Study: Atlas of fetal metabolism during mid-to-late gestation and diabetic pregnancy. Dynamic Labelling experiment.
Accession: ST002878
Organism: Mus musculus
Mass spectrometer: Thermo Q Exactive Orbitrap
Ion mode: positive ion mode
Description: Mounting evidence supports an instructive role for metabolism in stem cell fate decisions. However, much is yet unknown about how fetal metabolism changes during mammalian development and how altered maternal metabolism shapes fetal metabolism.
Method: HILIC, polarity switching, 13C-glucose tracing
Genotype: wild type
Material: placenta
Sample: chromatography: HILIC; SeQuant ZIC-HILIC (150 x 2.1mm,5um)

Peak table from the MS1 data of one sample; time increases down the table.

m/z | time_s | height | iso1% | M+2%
168.1016 | 1104 | 2.8e3 | - | -
410.0166 | 1104 | 2.7e3 | - | -
261.1588 | 1104 | 2.6e3 | - | -
284.9196 | 1107 | 4.2e3 | - | -
206.9427 | 1107 | 3.0e3 | - | -
93.0702 | 1107 | 3.0e3 | - | -
299.2573 | 1107 | 3.0e3 | - | -
406.2210 | 1107 | 2.8e3 | - | -
298.9141 | 1107 | 2.5e3 | - | -
95.0607 | 1110 | 6.0e4 | - | -
136.0213 | 1110 | 4.2e4 | - | -
375.9026 | 1110 | 7.9e3 | - | -
340.9147 | 1110 | 3.6e3 | - | -
222.9953 | 1110 | 3.2e3 | - | -
137.0652 | 1110 | 2.8e3 | - | -
140.9712 | 1114 | 3.5e4 | - | -
212.1143 | 1114 | 7.3e3 | - | -
133.1011 | 1114 | 4.5e3 | - | -
354.9089 | 1114 | 3.8e3 | - | -
388.2528 | 1114 | 3.1e3 | - | -
370.1848 | 1114 | 3.0e3 | - | -
240.1222 | 1114 | 2.9e3 | - | -
96.0447 | 1114 | 2.8e3 | - | -
212.0627 | 1117 | 5.8e3 | - | -
138.0912 | 1117 | 3.5e3 | - | -
141.1272 | 1120 | 3.4e3 | - | -
240.1701 | 1120 | 3.4e3 | - | -
145.0186 | 1123 | 4.0e4 | - | -
234.0889 | 1123 | 5.7e3 | - | -
376.8900 | 1123 | 3.3e3 | - | -
392.2861 | 1123 | 3.0e3 | - | -
356.8908 | 1123 | 2.9e3 | - | -
133.0858 | 1123 | 2.9e3 | - | -
371.3144 | 1123 | 2.8e3 | - | -
116.9620 | 1123 | 2.6e3 | - | -
139.1227 | 1123 | 2.5e3 | - | -
112.0758 | 1127 | 6.3e3 | - | -
124.1120 | 1127 | 4.6e3 | - | -
98.0715 | 1127 | 3.7e3 | - | -
160.9666 | 1127 | 3.6e3 | - | -
170.0810 | 1127 | 2.9e3 | - | -
534.8396 | 1127 | 2.7e3 | - | -
203.0524 | 1127 | 2.5e3 | - | -
353.9201 | 1130 | 3.4e3 | - | -
166.0859 | 1130 | 3.4e3 | - | -
178.0351 | 1130 | 2.8e3 | - | -
102.0132 | 1133 | 7.2e4 | - | -
344.8862 | 1133 | 3.9e3 | - | -
332.1844 | 1133 | 3.7e3 | - | -
124.0968 | 1136 | 4.3e3 | - | -
304.8986 | 1136 | 3.3e3 | - | -
151.0751 | 1136 | 3.3e3 | - | -
188.1281 | 1136 | 3.2e3 | - | -
249.1845 | 1136 | 2.6e3 | - | -
162.0702 | 1136 | 2.3e3 | - | -
340.9148 | 1140 | 3.8e3 | - | -
126.0547 | 1140 | 3.4e3 | - | -
188.1752 | 1140 | 2.8e3 | - | -
95.0607 | 1143 | 5.7e4 | - | -
175.0002 | 1143 | 3.6e3 | - | -
147.0762 | 1143 | 2.7e3 | - | -
244.9448 | 1146 | 3.8e3 | - | -
346.9808 | 1146 | 3.8e3 | - | -
199.0957 | 1146 | 3.6e3 | - | -
172.1692 | 1146 | 3.2e3 | - | -
253.1789 | 1146 | 2.7e3 | - | -
136.0213 | 1150 | 4.2e4 | - | -
375.9362 | 1150 | 1.2e4 | - | -
496.8687 | 1150 | 3.4e3 | - | -
360.8631 | 1153 | 8.6e3 | - | -
212.0609 | 1153 | 5.1e3 | - | -
398.8731 | 1153 | 3.3e3 | - | -
188.0916 | 1153 | 3.3e3 | - | -
571.9495 | 1153 | 3.1e3 | - | -
271.2258 | 1153 | 2.9e3 | - | -
151.0501 | 1153 | 2.4e3 | - | -
112.0757 | 1156 | 6.9e3 | - | -
120.0557 | 1156 | 2.9e3 | - | -
132.0766 | 1156 | 2.8e3 | - | -
152.0703 | 1159 | 3.5e3 | - | -
277.0942 | 1159 | 3.5e3 | - | -
227.2004 | 1159 | 3.4e3 | - | -
264.1585 | 1159 | 3.0e3 | - | -
262.1429 | 1163 | 5.6e3 | - | -
202.1068 | 1163 | 2.9e3 | - | -
108.0446 | 1163 | 2.5e3 | - | -
162.0701 | 1163 | 2.2e3 | - | -
97.0763 | 1166 | 3.5e3 | - | -
594.8062 | 1166 | 2.9e3 | - | -
234.9510 | 1169 | 6.6e3 | - | -
572.8246 | 1169 | 4.2e3 | - | -
151.0863 | 1169 | 3.5e3 | - | -
139.0864 | 1169 | 2.9e3 | - | -
157.1333 | 1169 | 2.7e3 | - | -
95.0607 | 1172 | 5.8e4 | - | -
221.0167 | 1172 | 1.0e4 | - | -
276.9403 | 1172 | 6.0e3 | - | -
538.8374 | 1172 | 4.6e3 | - | -
198.1234 | 1172 | 4.4e3 | - | -
314.1783 | 1172 | 4.1e3 | - | -
